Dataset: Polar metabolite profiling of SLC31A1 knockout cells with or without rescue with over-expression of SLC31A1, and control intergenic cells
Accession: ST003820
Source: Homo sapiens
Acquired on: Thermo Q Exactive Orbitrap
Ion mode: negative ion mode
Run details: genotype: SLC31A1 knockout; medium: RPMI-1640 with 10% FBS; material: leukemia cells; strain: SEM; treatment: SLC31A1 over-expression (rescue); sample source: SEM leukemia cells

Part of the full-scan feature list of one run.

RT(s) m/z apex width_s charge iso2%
765 286.920 1.3e6 57 - -
765 154.996 1.2e6 23 - -
765 198.986 1.2e6 21 - -
765 288.918 6.1e5 57 - -
765 229.959 4.9e5 23 - -
765 136.040 3.9e5 13 - -
767 116.929 3.5e6 29 - -
767 76.970 3.3e6 18 - -
767 298.913 1.4e6 29 - -
767 96.978 1.4e6 6 - -
767 295.918 6.3e5 24 - -
767 161.036 4.0e5 152 - -
767 130.087 3.3e5 101 - -
768 154.966 2.4e6 13 - -
768 219.969 1.0e6 21 - -
768 213.982 7.9e5 41 - -
768 289.020 5.0e5 17 1 16
768 154.994 4.7e5 24 - -
770 458.903 3.9e6 37 - -
770 108.004 3.5e6 32 1 -
770 136.994 2.0e6 24 - -
770 125.007 1.8e6 24 - -
770 197.978 1.8e6 21 - -
770 151.994 1.7e6 29 - -
770 153.990 1.6e6 10 - -
770 198.986 1.1e6 10 - -
770 219.015 8.6e5 13 - -
770 156.996 5.9e5 26 - -
770 299.908 5.6e5 26 - -
770 418.963 3.2e5 11 1 -
770 153.945 3.1e5 16 - -
771 388.946 4.7e5 28 1 -
772 460.901 2.1e6 37 1 -
772 197.979 1.7e6 15 - -
772 135.986 8.7e5 28 - -
772 122.991 8.1e5 50 - -
772 656.890 3.5e5 29 1 -
775 154.004 1.0e6 10 - -
775 110.991 9.2e5 34 - -
776 337.042 1.2e6 11 1 1
778 295.031 9.3e5 13 1 -
783 189.004 1.9e6 13 1 -
783 271.473 1.3e6 12 2 -
783 100.934 4.8e5 20 - -
783 442.018 4.3e5 11 1 -
784 512.956 1.9e6 11 1 9
784 257.982 1.9e6 3 1 8
784 308.981 7.0e5 5 - -
784 259.985 6.4e5 3 - -
784 503.056 5.6e5 7 - -
784 394.993 5.5e5 3 1 -
784 394.939 5.4e5 4 1 -
784 565.934 4.1e5 14 1 13
784 416.948 3.8e5 3 - -
784 276.988 3.4e5 8 - -
785 265.020 6.9e5 13 1 -
785 172.918 5.2e5 21 - -
785 117.019 4.3e5 24 - -
785 118.987 4.1e5 23 - -
785 116.979 3.2e5 16 - -
786 579.028 5.8e5 14 - -
786 72.993 3.2e5 29 - -
788 135.030 2.0e6 10 - -
789 95.980 1.9e6 10 - -
789 96.978 1.3e6 18 - -
789 138.965 3.6e5 20 - -
791 256.955 7.3e5 17 - -
791 247.010 2.0e6 13 1 2
791 136.040 4.2e5 292 - -
796 88.988 9.5e5 68 - -
796 313.998 4.3e5 13 1 -
801 367.033 3.5e5 11 1 -
801 240.054 3.1e5 11 - -
804 159.030 6.4e5 11 - -
804 163.025 4.7e5 16 - -
804 313.004 4.3e5 57 - -
804 117.019 3.9e5 107 - -
804 226.000 3.8e5 9 - -
806 231.015 7.6e5 11 1 -
806 204.999 6.8e5 16 - -
806 288.950 4.8e5 22 - -
806 360.971 3.8e5 52 - -
806 261.025 3.5e5 11 1 -
807 96.978 1.3e6 20 - -
809 138.020 1.5e6 36 - -
809 282.994 1.0e6 75 - -
809 213.004 4.3e5 11 - -
809 154.015 3.5e5 287 - -
812 247.010 7.9e5 15 1 -
814 303.036 3.1e5 18 1 14
816 301.020 6.9e5 16 - -
816 153.113 6.1e5 15 - -
817 201.999 7.3e5 13 - -
817 130.015 5.8e5 13 - -
817 145.098 4.8e5 15 - -
817 161.009 4.4e5 28 - -
817 304.031 3.4e5 20 - -
819 76.970 3.3e6 42 - -
819 105.019 1.7e6 16 - -
819 110.025 8.5e5 6 - -
819 173.009 3.7e5 26 - -
820 95.980 2.2e6 44 - -
820 277.020 7.1e5 15 1 -
822 364.027 7.0e5 14 - -
822 215.997 3.8e5 18 - -
822 447.943 3.1e5 11 - -
824 424.037 2.0e6 12 1 4
824 216.051 1.2e6 13 1 -
824 284.041 6.8e5 11 1 -
824 663.116 6.6e5 8 1 9
824 111.009 6.1e5 18 - -
824 289.020 5.7e5 31 1 12
824 423.040 5.1e5 12 - -
824 159.528 4.7e5 13 2 -
824 367.033 4.3e5 10 1 -
824 172.062 3.4e5 13 - -
824 417.994 3.3e5 10 - -
824 358.019 3.3e5 12 - -
824 196.062 3.2e5 13 - -
825 342.045 2.4e6 14 1 4
825 501.018 4.7e5 13 - -
825 328.048 3.9e5 13 1 -
825 502.014 1.9e6 13 1 7
825 396.971 5.9e5 10 - -
825 287.005 5.4e5 9 1 -
825 386.009 3.4e5 15 - -
830 165.019 3.1e5 124 - -
832 139.975 4.2e5 15 - -
832 127.004 3.1e5 34 - -
833 259.010 8.0e5 13 1 -
838 96.978 1.4e6 45 - -
846 76.970 3.3e6 27 - -
846 135.030 1.7e6 11 - -
846 138.020 1.4e6 36 - -
846 154.947 1.4e6 223 - -
846 237.125 7.0e5 276 - -
846 232.925 6.0e5 88 - -
846 156.078 3.5e5 19 - -
848 131.083 2.6e6 19 1 -
849 369.199 7.8e5 15 - -
849 195.086 9.2e5 23 - -
849 235.954 7.4e5 19 - -
851 313.931 7.8e5 19 - -
851 183.113 2.8e6 19 - -
851 173.957 4.6e5 223 - -
851 178.060 3.8e5 21 - -
851 138.094 3.5e5 21 - -
851 235.079 3.4e5 23 - -
853 135.030 1.9e6 8 - -
853 105.019 1.5e6 13 - -
853 117.929 6.0e5 254 - -
854 112.004 4.4e5 15 - -
859 259.010 3.4e5 13 1 -
869 135.030 1.6e6 8 - -
871 96.978 1.4e6 11 - -
871 347.026 1.4e6 16 1 4
871 138.020 1.3e6 16 - -
871 301.020 4.6e5 16 1 -
872 258.921 5.9e5 228 - -
879 213.999 3.9e5 13 - -
882 273.883 3.9e6 148 - -
882 274.881 1.5e6 153 - -
882 270.889 9.3e5 147 - -
882 351.861 7.8e5 135 - -
884 105.019 1.3e6 10 - -
887 192.911 1.8e6 197 - -
887 196.903 1.5e6 218 - -
887 216.854 3.4e5 69 - -
892 350.861 2.8e6 152 - -
892 105.019 1.3e6 7 - -
892 149.009 8.9e5 11 - -
893 112.937 5.3e5 41 - -
895 76.970 3.4e6 47 - -
895 95.980 2.1e6 63 - -
897 135.030 1.5e6 29 - -
902 76.970 3.3e6 42 - -
903 138.020 1.2e6 7 - -
903 352.858 3.9e5 143 - -
906 105.019 1.3e6 10 - -
913 428.838 4.0e5 142 - -
916 95.980 2.1e6 23 - -
916 138.020 1.3e6 18 - -
916 135.945 3.2e5 173 - -
918 381.988 1.5e6 15 1 5
923 96.978 1.3e6 8 - -
924 105.019 1.1e6 7 - -
928 238.892 1.2e6 21 - -
929 94.993 3.5e5 7 - -
931 105.019 1.1e6 8 - -
933 96.977 1.4e6 7 - -
936 95.980 2.1e6 16 - -
938 138.988 4.2e5 267 - -
939 510.887 3.3e5 18 - -
942 138.020 1.3e6 15 - -
942 80.965 6.7e5 75 - -
952 94.978 3.3e5 15 - -
954 444.948 9.7e5 21 1 -
954 279.000 5.3e5 8 1 -
955 95.980 2.1e6 21 - -
955 94.993 3.1e5 10 - -
969 351.003 3.1e5 18 - -
970 138.020 1.2e6 18 - -
970 214.984 8.8e5 11 1 -
972 76.970 3.1e6 15 - -
972 95.980 2.0e6 11 - -
975 105.019 9.6e5 11 - -
975 406.903 3.4e5 186 - -
982 105.019 8.8e5 5 - -
983 494.891 7.2e5 3 1 10
983 76.970 3.2e6 31 - -
985 96.978 1.5e6 57 - -
985 135.030 9.9e5 54 - -
986 328.925 3.4e5 186 - -
988 138.020 1.2e6 25 - -
988 198.004 4.7e5 241 1 -
988 94.993 3.8e5 8 - -
1001 96.978 1.4e6 65 - -
1003 105.019 8.2e5 7 - -
1006 100.986 6.1e5 288 - -
1009 95.980 2.0e6 31 - -
1013 138.020 1.2e6 18 - -
1013 105.019 8.8e5 11 - -
1026 313.931 4.4e5 62 - -
1029 172.970 3.2e5 204 - -
1031 138.020 1.2e6 20 - -
1031 105.019 9.5e5 5 - -
1032 362.994 1.2e6 359 - -
1034 95.980 1.9e6 16 - -
1039 76.970 2.8e6 10 - -
1040 105.990 3.2e5 269 - -
1042 100.986 9.3e5 31 - -
1045 95.980 1.9e6 16 - -
1045 105.019 8.4e5 5 - -
1050 146.966 2.5e6 15 - -
1054 140.978 7.6e5 5 - -
1055 94.993 4.7e5 26 - -
1057 166.957 2.5e6 5 - -
1057 80.012 2.4e6 7 - -
1058 145.983 7.0e5 5 - -
1058 101.981 6.8e5 16 - -
1062 244.906 3.9e5 8 - -
1063 416.948 7.1e5 18 - -
1063 219.969 3.5e5 16 - -
1065 82.975 4.1e5 8 - -
1066 232.925 1.1e6 28 - -
1066 162.967 8.9e5 13 - -
1066 438.929 6.8e5 25 - -
1066 237.932 6.3e5 11 - -
1068 124.002 9.0e5 11 - -
1068 180.926 8.8e5 22 - -
1068 204.971 8.1e5 27 - -
1068 228.941 6.6e5 21 - -
1068 268.910 5.8e5 24 - -
1068 262.919 5.7e5 18 - -
1068 392.855 5.3e5 19 - -
1068 246.898 4.7e5 20 - -
1068 167.961 4.1e5 29 - -
1068 294.887 3.5e5 22 - -
1070 336.901 2.3e6 24 - -
1070 269.928 2.0e6 23 - -
1070 484.851 1.5e6 22 - -
1070 586.819 1.2e6 21 - -
1070 228.944 1.1e6 25 - -
1070 343.897 1.0e6 22 - -
1070 739.259 9.9e5 17 - -
1070 633.796 9.0e5 16 - -
1070 792.242 7.9e5 16 - -
1070 334.918 7.5e5 22 - -
1070 352.862 7.0e5 13 - -
1070 520.846 6.8e5 19 - -
1070 789.404 6.7e5 16 - -
1070 468.856 6.2e5 22 - -
1070 481.857 6.2e5 19 - -
1070 400.896 6.2e5 22 - -
1070 260.952 4.7e5 13 - -
1070 384.876 4.3e5 21 - -
1070 101.989 4.3e5 37 - -
1070 440.893 4.3e5 17 - -
1070 334.913 4.2e5 8 - -
1070 400.890 3.9e5 21 - -
1070 400.833 3.8e5 19 - -
1070 489.854 3.3e5 17 - -
1070 351.890 3.2e5 5 - -
1071 758.754 3.7e6 21 - -
1071 970.683 2.3e6 19 - -
1071 163.963 2.0e6 27 - -
1071 277.925 1.4e6 22 - -
1071 719.264 1.1e6 19 - -
1071 162.967 1.1e6 13 - -
1071 162.953 1.0e6 16 - -
1071 754.083 7.5e5 16 - -
1071 508.835 7.3e5 21 1 -
1071 400.847 6.8e5 22 - -
1071 626.811 6.1e5 20 - -
1071 389.878 5.6e5 5 - -
1071 363.887 4.3e5 13 - -
1071 372.958 4.0e5 30 - -
1071 297.915 4.0e5 22 - -
1071 334.870 3.9e5 9 - -
1071 434.856 3.8e5 24 - -
1071 100.002 3.4e5 22 - -
1073 864.719 3.8e6 19 - -
1073 844.722 3.3e6 17 - -
1073 692.783 2.6e6 20 1 -
1073 877.708 2.6e6 17 1 -
1073 272.922 1.9e6 25 - -
1073 950.686 1.5e6 14 - -
1073 335.398 1.4e6 19 - -
1073 294.921 1.3e6 25 - -
1073 633.295 1.2e6 16 1 -
1073 560.317 9.0e5 17 - -
1073 983.671 9.0e5 14 - -
1073 171.960 8.7e5 27 - -
1073 402.884 8.4e5 21 - -
1073 895.368 7.3e5 14 - -
1073 838.056 7.1e5 16 - -
1073 360.893 7.0e5 21 - -
1073 222.927 6.5e5 19 - -
1073 270.943 6.0e5 21 - -
1073 878.209 6.0e5 17 2 -
1073 242.945 5.8e5 21 - -
1073 228.917 5.7e5 11 - -
1073 162.951 5.4e5 10 - -
1073 124.972 4.8e5 27 - -
1073 917.700 4.6e5 13 - -
1073 259.985 4.6e5 5 - -
1073 449.862 3.7e5 20 - -
1073 227.966 3.7e5 4 - -
1073 187.960 3.6e5 21 - -
1073 574.821 3.4e5 11 - -
1074 453.851 2.8e6 18 - -
1074 286.891 6.1e5 21 - -
1074 416.900 4.2e5 22 - -
1074 482.857 3.2e5 18 - -
1074 401.370 3.1e6 21 1 -
1074 368.384 2.8e6 19 1 -
1074 246.942 2.6e6 22 - -
1074 348.388 2.4e6 20 1 -
1074 908.707 2.1e6 19 - -
1074 387.879 1.5e6 20 - -
1074 686.278 1.4e6 13 2 -
1074 526.829 1.4e6 14 1 -
1074 802.739 1.3e6 16 - -
1074 579.811 1.3e6 8 1 -
1074 772.246 1.1e6 13 - -
1074 825.228 8.2e5 14 - -
1074 310.935 6.3e5 15 - -
1074 211.953 5.7e5 25 - -
1074 376.907 5.5e5 11 - -
1074 91.639 5.4e5 19 - -
1074 898.206 5.4e5 17 - -
1074 230.948 4.9e5 13 - -
1074 295.405 4.7e5 8 - -
1074 440.829 4.3e5 19 - -
1074 91.638 4.0e5 19 - -
1074 311.930 4.0e5 7 - -
1074 207.953 3.9e5 22 - -
1074 79.865 3.7e5 17 - -
1074 378.904 3.6e5 21 - -
1074 414.882 3.5e5 14 - -
1074 454.352 3.2e5 17 - -
1074 183.984 3.2e5 17 - -
1076 270.929 1.2e6 24 - -
1076 683.440 4.2e5 15 3 -
1076 897.705 2.4e6 17 - -
1076 314.900 2.4e6 19 2 -
1076 190.955 1.7e6 27 - -
1076 296.919 1.5e6 23 - -
1076 613.299 1.3e6 17 - -
1076 156.955 1.1e6 25 - -
1076 354.893 1.1e6 17 - -
1076 228.923 1.1e6 24 - -
1076 362.892 1.0e6 23 - -
1076 873.379 9.9e5 13 - -
1076 254.928 9.5e5 24 - -
1076 860.047 8.1e5 14 - -
1076 705.772 7.5e5 16 - -
1076 845.224 7.4e5 19 2 -
1076 767.414 5.5e5 10 - -
1076 932.695 5.1e5 16 - -
1076 865.723 4.6e5 16 1 -
1076 191.950 4.4e5 14 - -
1076 759.758 4.3e5 14 - -
1076 271.938 4.0e5 8 - -
1076 403.878 3.3e5 17 - -
1076 205.966 3.1e5 8 - -
1077 666.282 1.1e6 17 2 -
1077 547.327 4.3e5 17 - -
1078 144.975 2.9e6 40 - -
1078 348.888 1.4e6 16 - -
1078 334.880 9.3e5 15 - -
1078 614.801 8.9e5 21 1 -
1078 811.736 6.4e5 11 - -
1078 527.331 3.4e5 6 2 -
1078 484.868 3.1e5 21 - -
1079 368.884 1.9e6 22 - -
1079 256.927 1.4e6 24 - -
1079 188.956 1.2e6 30 - -
1079 123.971 7.9e5 25 - -
1079 826.731 7.6e5 22 - -
